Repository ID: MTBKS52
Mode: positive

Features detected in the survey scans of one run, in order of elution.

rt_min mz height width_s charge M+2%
9.39 114.970 1.0e1 5 - -
9.39 110.518 7.1e0 3 - -
9.40 145.933 1.4e1 7 - -
9.41 201.008 5.6e0 4 - -
9.41 125.966 4.9e0 3 - -
9.42 204.976 5.1e0 5 - -
9.43 156.968 1.2e1 7 - -
9.43 149.964 6.1e0 6 - -
9.44 114.018 3.0e0 4 - -
9.45 139.029 4.1e0 4 - -
9.46 113.017 1.9e1 10 - -
9.47 100.011 8.1e0 8 - -
9.47 101.006 5.1e0 4 - -
9.47 102.125 4.1e0 4 - -
9.48 111.988 2.0e1 3 - -
9.48 117.935 6.4e0 6 - -
9.50 258.885 1.2e1 5 - -
9.50 282.909 5.1e0 3 - -
9.50 102.038 7.1e0 3 - -
9.51 241.892 2.0e1 7 - -
9.51 112.959 2.0e1 17 - -
9.51 112.523 1.0e1 5 - -
9.51 114.014 3.0e0 4 - -
9.52 102.005 3.0e0 4 - -
9.53 258.893 1.4e1 10 - -
9.53 147.962 5.1e0 7 - -
9.53 109.517 3.0e0 4 - -
9.53 109.966 3.0e0 6 - -
9.54 159.965 1.7e1 4 - -
9.54 102.092 6.1e0 6 - -
9.55 184.984 1.7e1 5 - -
9.56 144.985 5.1e0 8 - -
9.56 101.014 4.3e0 6 - -
9.56 163.994 3.0e0 2 - -
9.57 115.962 1.6e1 4 - -
9.58 101.507 6.1e0 4 - -
9.58 187.957 5.8e0 5 - -
9.59 115.966 2.3e1 20 - -
9.59 112.519 1.3e1 3 - -
9.61 143.965 1.6e1 6 - -
